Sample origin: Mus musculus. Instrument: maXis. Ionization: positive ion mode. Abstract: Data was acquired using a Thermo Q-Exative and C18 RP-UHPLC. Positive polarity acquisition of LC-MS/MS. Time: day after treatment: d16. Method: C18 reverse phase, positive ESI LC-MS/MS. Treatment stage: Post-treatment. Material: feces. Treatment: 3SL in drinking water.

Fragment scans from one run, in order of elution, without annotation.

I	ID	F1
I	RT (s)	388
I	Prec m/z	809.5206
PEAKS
131.0731,18
189.1151,21
258.7960,19
391.1147,18
483.3298,16
646.2410,18
737.5021,94
738.5001,26
739.4979,20
809.5225,999

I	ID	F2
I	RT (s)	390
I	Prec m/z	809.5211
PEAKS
335.2174,9
351.2477,19
353.2526,9
475.7810,7
522.7827,7
737.4993,67
738.5095,19
739.5114,8
773.4799,7
809.5218,999

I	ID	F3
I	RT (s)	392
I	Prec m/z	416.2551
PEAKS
109.1000,691
133.1009,563
147.1173,519
173.1352,769
187.1509,877
189.1604,519
233.1420,759
290.0999,509
380.7531,641
416.2496,999

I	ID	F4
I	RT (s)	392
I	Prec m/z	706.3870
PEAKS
63.0230,88
159.1141,82
218.1149,129
351.2655,85
408.2713,90
446.0625,87
533.3260,92
703.3799,103
704.3954,99
706.3892,999

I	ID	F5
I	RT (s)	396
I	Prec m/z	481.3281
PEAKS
149.0961,47
165.0952,62
313.2116,87
315.2175,65
341.2033,77
397.2728,93
398.2734,94
399.2757,67
463.3198,68
481.3271,999

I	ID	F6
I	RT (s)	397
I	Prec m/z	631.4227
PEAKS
230.0430,149
315.1607,48
317.1770,578
317.2429,49
318.1839,91
335.1889,999
336.1931,192
337.1925,108
353.1969,610
354.2026,159

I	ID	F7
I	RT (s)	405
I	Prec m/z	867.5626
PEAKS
165.1412,12
244.0978,14
465.2961,32
467.2982,14
489.4110,12
555.3238,12
795.5423,77
796.5440,27
851.7122,12
867.5649,999

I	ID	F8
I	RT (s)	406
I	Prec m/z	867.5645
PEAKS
315.1891,11
425.2700,20
465.2978,18
466.2993,12
467.3119,11
470.1782,12
498.2553,12
795.5436,36
796.5423,32
867.5648,999

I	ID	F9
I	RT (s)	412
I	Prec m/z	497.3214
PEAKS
109.1021,112
111.0773,105
173.1310,148
247.1735,124
319.9005,114
365.1601,108
418.7292,127
460.3073,147
495.3011,144
497.3234,999

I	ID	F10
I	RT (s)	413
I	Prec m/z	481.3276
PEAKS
81.0547,104
117.0729,90
178.0766,89
178.1138,117
184.0735,132
308.2935,158
355.1736,95
355.2186,92
397.2722,123
481.3286,999

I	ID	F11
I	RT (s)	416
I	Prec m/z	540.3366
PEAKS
93.0729,80
103.0766,74
131.0720,74
137.0503,79
149.0999,113
201.0960,95
504.3252,426
504.8244,420
505.3305,138
540.3353,999

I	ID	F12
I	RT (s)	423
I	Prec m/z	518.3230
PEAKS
249.1465,67
265.1057,63
313.2016,66
335.1792,76
347.2218,67
353.1997,64
377.1127,63
456.2772,62
489.2906,66
518.3237,999

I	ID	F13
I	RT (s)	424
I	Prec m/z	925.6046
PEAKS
301.1403,356
302.1438,93
303.1426,47
518.2928,35
644.0123,43
669.1935,36
693.2628,38
922.0085,80
923.0313,37
925.6061,999

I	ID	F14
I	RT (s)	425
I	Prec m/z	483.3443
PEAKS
93.0691,30
122.1053,51
151.0725,36
174.1143,28
185.8394,29
201.1649,36
289.1376,28
394.0454,28
481.3293,100
483.3434,999

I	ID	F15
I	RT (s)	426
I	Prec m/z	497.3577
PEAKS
93.0710,126
111.1192,131
336.1848,161
371.2189,157
413.2335,149
431.2505,368
449.2594,332
467.8047,186
495.3089,326
497.3604,999

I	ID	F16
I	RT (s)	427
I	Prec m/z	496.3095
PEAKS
98.9807,146
187.1045,97
318.8914,104
339.2173,96
380.8510,96
450.2628,92
467.3068,184
493.2901,109
494.3032,140
496.3116,999

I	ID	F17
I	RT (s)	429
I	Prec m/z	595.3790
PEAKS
155.0656,63
177.0937,60
271.0325,57
319.2206,87
562.3458,83
562.8439,87
592.3830,58
592.5379,54
593.3804,87
595.3808,999

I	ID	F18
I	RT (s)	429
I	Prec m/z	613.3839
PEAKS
302.1410,93
306.6778,77
331.2209,83
335.1267,93
577.3713,515
577.8749,343
578.3671,238
578.8749,100
611.3663,109
613.3824,999

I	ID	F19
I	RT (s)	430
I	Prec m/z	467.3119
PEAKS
109.1020,57
149.0940,57
317.2428,53
318.2466,47
375.1871,55
393.1960,43
401.2122,46
429.2957,48
464.3056,139
467.3113,999

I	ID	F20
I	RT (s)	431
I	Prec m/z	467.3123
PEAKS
81.0744,23
149.0973,20
167.1072,30
317.2433,125
318.2504,21
321.2141,36
339.2261,58
393.1879,43
464.3100,22
467.3122,999

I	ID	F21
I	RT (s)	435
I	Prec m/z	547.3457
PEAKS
345.2329,81
472.1776,48
472.2235,57
511.3305,62
511.8371,100
512.3453,53
518.3486,74
545.3513,76
545.5850,46
547.3435,999

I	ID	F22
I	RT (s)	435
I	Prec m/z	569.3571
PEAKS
103.0484,32
117.0905,37
125.0911,30
253.1254,29
301.1356,53
419.2241,30
455.3289,35
540.3457,61
541.3538,32
569.3561,999

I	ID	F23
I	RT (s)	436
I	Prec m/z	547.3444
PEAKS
81.0708,52
87.0474,81
277.2072,42
318.1535,42
433.2454,42
491.2788,46
518.3480,49
518.8359,56
545.3577,50
547.3436,999

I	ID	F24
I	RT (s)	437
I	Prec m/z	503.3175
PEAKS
137.0294,165
199.1483,81
214.1171,90
269.9306,77
371.2368,76
416.1866,103
467.3064,853
467.8100,437
468.3053,99
503.3191,999

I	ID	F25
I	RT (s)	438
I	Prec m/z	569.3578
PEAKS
89.0571,75
113.0978,61
152.0701,69
159.9668,69
227.9504,64
271.2356,58
352.3620,60
419.7550,63
533.3480,83
569.3578,999

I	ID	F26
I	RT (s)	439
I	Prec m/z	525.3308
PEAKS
82.9648,67
126.0915,67
196.0995,83
242.0683,65
263.0930,65
302.1413,68
481.3649,176
482.3661,98
496.8238,80
525.3315,999

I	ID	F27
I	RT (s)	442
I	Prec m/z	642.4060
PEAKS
131.0702,116
133.0905,68
343.2200,71
344.2207,77
345.2399,121
346.2711,138
606.3873,166
606.8964,174
607.4039,90
642.4060,999

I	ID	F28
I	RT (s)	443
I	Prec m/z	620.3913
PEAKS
331.9512,169
393.9704,189
413.9758,156
455.9894,271
475.9936,300
477.9892,324
540.0052,999
541.0084,142
558.0154,335
620.3909,269

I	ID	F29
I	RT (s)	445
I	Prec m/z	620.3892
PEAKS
331.9528,218
393.9686,218
415.9727,328
455.9880,315
475.9920,304
477.9884,481
540.0057,999
541.0075,186
558.0140,401
620.3942,661

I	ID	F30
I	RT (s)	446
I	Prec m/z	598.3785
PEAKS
123.0452,36
301.1376,49
302.1433,36
313.2051,39
562.3639,116
562.8628,83
563.3649,75
569.3795,93
596.3844,43
598.3770,999

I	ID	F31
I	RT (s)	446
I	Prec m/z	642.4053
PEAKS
196.1300,76
343.2234,74
441.2641,61
469.3623,80
507.2764,76
606.3912,99
613.4005,64
613.8929,61
614.8989,65
642.4064,999

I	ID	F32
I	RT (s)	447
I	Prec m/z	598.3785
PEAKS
88.0395,37
301.1426,42
303.1393,50
307.1620,33
327.2266,38
536.1924,35
562.3619,45
569.3643,51
569.8767,49
598.3790,999

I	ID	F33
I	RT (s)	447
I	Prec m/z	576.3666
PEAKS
131.0731,41
155.1165,47
175.1284,37
230.1105,44
297.2418,48
360.8725,42
540.3528,80
547.3642,105
547.8592,50
576.3649,999

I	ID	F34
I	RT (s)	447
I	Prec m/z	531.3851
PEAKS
119.0992,23
174.0908,23
345.1412,24
392.2323,23
487.3198,23
496.3301,153
496.8266,186
497.3317,43
529.3397,29
531.3859,999

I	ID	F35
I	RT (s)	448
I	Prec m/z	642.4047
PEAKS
117.0600,76
162.9413,66
327.2275,65
401.2763,93
469.3614,62
471.7614,63
606.3875,86
606.4177,75
613.3884,71
642.4038,999

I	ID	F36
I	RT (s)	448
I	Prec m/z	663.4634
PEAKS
111.0836,69
131.0867,84
211.0534,82
251.0517,77
289.1292,71
447.2518,74
520.2316,78
626.4420,70
661.4497,108
663.4629,999

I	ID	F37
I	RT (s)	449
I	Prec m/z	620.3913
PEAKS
331.9515,236
351.9552,148
393.9716,216
415.9734,136
455.9852,209
475.9924,264
477.9886,374
540.0053,999
558.0169,271
620.3904,815

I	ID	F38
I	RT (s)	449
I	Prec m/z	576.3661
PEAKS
99.0825,35
117.0908,34
271.1831,28
301.1382,29
333.2273,31
433.2456,30
540.3589,87
540.8427,32
547.3658,41
576.3649,999

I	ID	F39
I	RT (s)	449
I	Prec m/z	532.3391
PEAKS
125.0067,79
131.0708,74
281.1799,54
291.2151,53
322.8870,62
496.3281,999
496.8274,360
497.3333,261
497.8370,84
532.3375,883

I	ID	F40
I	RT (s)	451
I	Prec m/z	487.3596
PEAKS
117.0945,67
139.0451,50
151.1082,66
167.0705,53
217.0887,51
327.2168,53
400.1899,50
412.8233,51
421.3410,56
487.3607,999

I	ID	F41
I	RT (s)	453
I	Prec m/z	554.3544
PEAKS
107.0623,48
120.0775,50
137.1086,54
301.1421,55
371.1411,51
518.3200,57
518.3582,48
525.3376,158
525.8405,55
554.3493,999

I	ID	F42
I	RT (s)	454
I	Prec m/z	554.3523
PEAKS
185.1031,43
239.1511,43
252.1355,45
272.0941,47
331.1693,42
389.2154,79
404.8525,46
525.3506,147
525.8550,78
554.3518,999

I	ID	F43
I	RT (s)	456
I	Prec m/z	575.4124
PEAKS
147.1246,52
173.1295,58
256.8937,65
333.2368,51
339.1805,54
339.2395,49
384.9941,49
405.1645,50
437.3392,55
575.4123,999

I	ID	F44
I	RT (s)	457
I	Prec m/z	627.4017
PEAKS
117.0901,165
131.0685,171
385.2125,183
591.3850,611
591.8826,222
592.3912,239
624.0328,280
624.3856,183
625.3892,147
627.3992,999

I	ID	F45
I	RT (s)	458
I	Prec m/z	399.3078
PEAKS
110.0823,57
115.9609,85
135.0008,55
142.0428,62
157.1022,55
179.0143,66
298.2250,60
337.1948,118
397.2241,77
399.3088,999

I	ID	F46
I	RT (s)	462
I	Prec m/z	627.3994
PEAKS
115.0797,24
331.2287,38
335.1828,25
347.1753,21
419.2265,23
591.3898,27
598.4011,40
624.0319,84
625.0402,21
627.4000,999

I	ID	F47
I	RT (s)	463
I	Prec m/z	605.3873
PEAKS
331.2224,32
335.2525,21
375.1964,36
547.3472,20
547.6904,23
549.3199,27
569.8806,24
576.3867,23
576.8859,34
605.3881,999

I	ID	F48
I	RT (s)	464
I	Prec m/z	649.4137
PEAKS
109.0647,61
159.1119,54
331.2240,63
335.2529,108
613.8836,80
614.9036,59
620.4133,90
620.8995,82
647.4054,70
649.4091,999

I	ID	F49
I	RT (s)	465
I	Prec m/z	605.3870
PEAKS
117.0889,28
165.0909,86
313.2086,23
331.2161,34
335.2546,24
375.1959,49
471.3353,26
576.3822,76
576.8904,49
605.3879,999

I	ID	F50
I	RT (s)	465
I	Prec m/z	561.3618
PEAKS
137.9689,113
151.0730,102
274.0092,101
288.9193,151
308.9023,122
525.3503,556
525.8527,268
526.3527,206
526.8488,193
561.3601,999

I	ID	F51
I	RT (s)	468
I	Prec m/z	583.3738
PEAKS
161.0523,25
212.0539,25
307.2263,41
389.2097,46
523.0103,26
545.3652,29
554.3697,155
554.8685,54
555.3727,55
583.3743,999

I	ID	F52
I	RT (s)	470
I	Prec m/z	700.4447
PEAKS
108.0891,44
117.0934,42
158.9590,44
247.1110,43
565.3044,48
640.0780,64
665.0752,43
665.4374,64
671.9437,46
700.4483,999

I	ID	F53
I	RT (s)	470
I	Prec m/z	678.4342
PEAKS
108.0891,54
218.1168,51
313.1980,64
347.1643,53
361.2841,52
621.3735,55
631.4739,53
642.4150,82
676.4337,64
678.4321,999

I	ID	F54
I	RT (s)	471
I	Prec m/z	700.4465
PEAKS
90.9771,33
131.0685,31
209.0135,32
327.2231,31
373.2333,45
526.8271,32
527.1010,33
621.7107,32
671.4339,35
700.4431,999

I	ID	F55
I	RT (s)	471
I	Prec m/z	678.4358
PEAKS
108.0840,32
175.1311,26
183.8476,27
233.1748,41
351.2539,67
643.4086,40
649.4327,56
649.9243,33
650.4327,24
678.4327,999

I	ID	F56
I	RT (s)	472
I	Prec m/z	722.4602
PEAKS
90.0617,42
103.0383,46
145.1013,47
354.2453,61
593.7245,49
687.9444,46
693.9651,54
694.4587,51
701.5734,54
722.4607,999

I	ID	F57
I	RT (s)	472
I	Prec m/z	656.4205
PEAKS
108.0850,30
303.1378,47
373.2389,32
444.3975,33
620.3970,48
620.9009,50
627.4275,65
627.9180,57
628.4240,45
656.4202,999

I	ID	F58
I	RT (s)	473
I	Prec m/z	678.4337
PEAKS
99.0816,26
327.2276,29
347.1625,35
349.2668,26
351.2455,39
352.2554,27
642.4197,26
649.4396,49
649.9379,40
678.4336,999

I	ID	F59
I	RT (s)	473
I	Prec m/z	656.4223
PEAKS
99.0791,23
103.0384,29
117.0911,34
303.1352,31
331.2247,23
620.4150,36
627.4202,34
627.9142,48
636.4295,21
656.4219,999

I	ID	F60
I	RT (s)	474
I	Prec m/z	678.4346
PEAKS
351.2491,75
352.2600,28
373.2314,27
464.2527,30
503.2914,32
579.3391,28
649.4337,65
649.9315,47
650.4365,34
678.4337,999

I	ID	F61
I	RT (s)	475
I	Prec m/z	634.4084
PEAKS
99.0866,23
117.0931,24
175.1353,25
245.1089,28
318.2069,26
433.2828,26
598.3903,30
605.4017,54
605.9081,54
634.4075,999

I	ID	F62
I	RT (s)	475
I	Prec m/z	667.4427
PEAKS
99.0810,649
103.0396,731
157.1223,592
339.2151,510
405.2071,479
463.2463,597
487.3173,494
664.4069,999
664.9021,463
665.4896,505

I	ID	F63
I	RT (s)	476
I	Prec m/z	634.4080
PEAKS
90.9734,14
117.0913,22
175.1323,13
226.9616,13
317.1578,15
375.2002,26
605.4042,51
605.9058,22
631.5146,13
634.4075,999

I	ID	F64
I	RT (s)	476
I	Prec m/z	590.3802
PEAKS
201.0523,58
240.1299,63
411.3622,107
412.3589,61
532.6864,89
533.0225,59
554.3700,737
554.8694,410
555.3701,70
590.3785,999

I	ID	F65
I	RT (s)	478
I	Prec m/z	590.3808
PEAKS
150.9983,86
281.1668,76
411.3593,109
460.8154,85
554.3724,452
554.8726,373
555.3701,314
555.8705,96
555.9521,90
590.3769,999

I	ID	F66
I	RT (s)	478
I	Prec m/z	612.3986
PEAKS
137.1110,45
204.9582,44
313.1926,61
434.3098,45
437.1939,44
519.3255,49
545.3441,45
583.3892,72
583.8939,79
612.3948,999

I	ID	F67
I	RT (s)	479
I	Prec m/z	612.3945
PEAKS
79.0680,42
87.0481,77
117.0515,34
175.1299,42
263.2543,37
331.1701,41
576.3863,38
583.3986,121
583.8988,82
612.3920,999

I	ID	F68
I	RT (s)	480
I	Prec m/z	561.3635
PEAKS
165.0544,170
173.0720,170
240.9202,181
287.1956,177
525.2654,200
525.3437,624
525.8521,999
527.3542,276
559.3760,417
561.3637,936

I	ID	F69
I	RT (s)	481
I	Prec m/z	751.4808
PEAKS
108.0891,67
115.0406,47
162.1228,46
171.0589,63
175.1304,44
177.1230,47
225.1230,45
233.1743,45
715.9532,74
751.4783,999

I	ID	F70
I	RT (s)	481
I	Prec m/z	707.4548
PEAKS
215.1308,85
305.0961,67
390.8558,85
493.3200,72
657.4332,69
671.4360,123
678.4600,110
690.4655,87
705.4484,101
707.4520,999

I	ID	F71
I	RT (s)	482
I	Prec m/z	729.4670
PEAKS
103.0384,66
115.0769,65
117.0918,128
233.1665,64
306.2770,84
333.1519,95
693.4620,79
700.4615,63
700.9726,115
729.4710,999

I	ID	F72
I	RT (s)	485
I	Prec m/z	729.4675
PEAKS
207.1267,29
233.1744,30
313.2015,28
333.1479,29
337.1989,27
351.2498,24
700.4734,41
700.9592,49
701.4531,26
729.4666,999

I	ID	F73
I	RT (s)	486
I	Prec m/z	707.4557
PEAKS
103.0383,19
175.1338,24
233.1762,19
405.2044,17
445.2696,17
678.4532,35
678.9505,27
704.4534,25
705.4529,26
707.4540,999

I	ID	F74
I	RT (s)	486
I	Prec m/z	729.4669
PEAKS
99.0776,37
103.0388,35
117.0918,70
137.1109,41
323.1550,38
347.1680,45
689.3163,35
693.4329,65
700.4626,58
729.4672,999

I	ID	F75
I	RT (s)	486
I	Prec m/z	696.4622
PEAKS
103.0373,643
175.1312,999
176.0504,620
347.1679,718
405.2098,775
521.2963,701
579.3227,678
637.3776,723
693.4221,770
693.4667,614

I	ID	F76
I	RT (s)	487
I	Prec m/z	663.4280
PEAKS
175.1326,15
277.2138,15
325.2058,15
375.1994,28
407.2439,14
433.2500,16
634.4279,30
634.9308,29
661.4675,19
663.4279,999

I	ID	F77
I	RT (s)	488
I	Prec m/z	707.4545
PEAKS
157.1092,25
207.1096,25
579.3212,33
651.4268,28
671.4198,34
678.4439,60
678.9529,26
698.1917,39
705.4481,35
707.4531,999

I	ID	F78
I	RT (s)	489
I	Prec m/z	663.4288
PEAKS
115.0771,13
175.1310,14
317.1586,18
325.2112,16
433.2426,27
447.2925,15
634.4305,28
634.9255,16
635.4376,21
663.4299,999

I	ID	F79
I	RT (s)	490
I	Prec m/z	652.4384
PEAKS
103.0399,924
115.0789,670
161.0803,768
299.1423,779
433.2404,779
489.2670,704
491.2784,999
549.3237,826
607.3711,947
619.3949,659

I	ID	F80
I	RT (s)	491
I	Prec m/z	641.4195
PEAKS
99.0796,37
117.0953,38
175.0968,38
331.1685,52
447.2854,46
581.7091,38
605.3869,32
612.4083,118
612.9188,48
641.4143,999

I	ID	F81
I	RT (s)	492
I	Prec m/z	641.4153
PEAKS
131.0731,41
175.1126,21
371.2308,21
389.2237,24
389.2473,37
505.3130,29
605.4095,22
612.4109,74
612.9113,89
641.4152,999

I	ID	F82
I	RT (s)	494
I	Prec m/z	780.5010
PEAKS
115.0725,32
233.1822,42
313.1956,41
389.2419,47
480.2426,39
609.3525,35
751.4897,39
752.0001,38
752.4918,34
780.4991,999

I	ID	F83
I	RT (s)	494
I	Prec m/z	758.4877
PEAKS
108.0873,56
117.0870,39
159.1371,43
215.1444,29
231.1643,31
233.1743,34
283.0833,31
729.4767,64
733.4849,25
758.4895,999

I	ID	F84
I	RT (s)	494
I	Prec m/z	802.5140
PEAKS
163.1038,74
184.0687,82
186.1300,80
326.2214,73
363.1558,82
378.8828,72
509.2986,79
649.1000,66
799.5008,79
802.5172,999

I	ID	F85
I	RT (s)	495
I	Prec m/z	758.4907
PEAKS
131.0694,27
137.1067,24
210.1131,30
233.1737,24
389.2604,29
461.2635,24
463.2339,21
624.3558,30
730.4983,25
758.4880,999

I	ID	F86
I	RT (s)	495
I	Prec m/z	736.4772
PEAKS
108.0887,80
117.0899,37
233.1744,27
543.0253,21
637.3716,32
707.4762,43
708.4615,28
708.4772,25
708.4962,24
736.4762,999

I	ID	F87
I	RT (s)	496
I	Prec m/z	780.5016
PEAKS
157.1210,52
175.1330,47
301.2160,36
535.3486,38
552.3036,42
644.4844,46
747.9691,44
752.0023,38
770.5920,38
780.5054,999

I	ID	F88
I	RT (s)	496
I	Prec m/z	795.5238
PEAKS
177.1151,41
255.1538,66
393.1701,42
421.9943,36
624.7036,70
753.1812,43
791.9763,42
792.1357,49
792.5206,72
795.5248,999

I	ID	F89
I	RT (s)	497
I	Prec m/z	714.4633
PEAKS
115.0749,35
117.0913,15
175.1391,22
233.1763,17
361.1847,26
419.2259,14
685.4554,20
685.9595,35
686.4538,23
714.4614,999

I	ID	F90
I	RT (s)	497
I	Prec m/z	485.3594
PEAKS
139.0733,76
181.0925,81
308.8334,86
310.1939,85
351.2435,101
401.2128,86
420.2441,80
422.7992,79
483.3787,266
485.3603,999

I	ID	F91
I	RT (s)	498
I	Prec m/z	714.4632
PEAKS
79.0662,13
117.0921,19
133.0882,13
303.1339,13
419.2243,14
477.2688,13
685.4595,17
685.9587,19
686.4635,14
714.4614,999

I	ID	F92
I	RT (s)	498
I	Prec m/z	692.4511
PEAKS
84.0821,17
103.0397,26
117.0908,44
157.1240,19
233.1759,17
375.1983,24
663.4473,36
663.5179,18
663.9529,18
692.4503,999

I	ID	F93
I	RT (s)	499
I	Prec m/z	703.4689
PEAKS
103.0396,821
159.1346,527
361.1768,999
389.2477,668
419.2219,974
477.2646,914
535.3164,740
593.3542,659
659.2963,684
700.4492,684

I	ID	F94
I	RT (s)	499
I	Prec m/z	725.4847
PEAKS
103.0400,584
117.0927,500
187.1100,555
405.2069,580
463.2483,751
521.2948,615
637.3742,559
695.4191,655
723.4673,615
723.8058,999

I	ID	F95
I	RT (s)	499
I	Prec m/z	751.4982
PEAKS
89.0609,29
146.0007,30
333.9107,28
389.2432,48
403.2262,35
715.0491,27
747.9566,36
748.4527,31
748.4951,32
751.4968,999

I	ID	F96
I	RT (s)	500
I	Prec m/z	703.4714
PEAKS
103.0386,548
117.0902,552
226.9517,503
263.1465,491
361.1799,569
419.2228,500
535.3083,710
593.3524,658
651.3953,999
699.9412,414

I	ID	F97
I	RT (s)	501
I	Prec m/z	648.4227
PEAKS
175.1336,77
505.3305,66
612.4115,786
612.9153,490
613.4158,194
613.9299,95
645.4069,127
645.4713,96
645.7379,75
648.4265,999

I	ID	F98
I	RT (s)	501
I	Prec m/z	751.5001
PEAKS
134.0949,53
363.1240,53
450.2981,50
565.8923,49
668.7478,49
714.4693,64
714.9667,111
715.4737,59
749.5027,211
751.4963,999

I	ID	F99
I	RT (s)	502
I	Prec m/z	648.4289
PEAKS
87.0467,158
301.2124,264
321.2385,140
343.2138,203
590.7230,156
612.4185,721
612.9173,374
645.4614,203
646.4774,251
648.4251,999

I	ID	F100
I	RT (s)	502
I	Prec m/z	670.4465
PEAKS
117.0904,85
175.1296,54
343.2240,127
615.7618,54
641.4333,78
641.9359,115
642.9432,48
667.4327,41
667.4515,57
670.4401,999
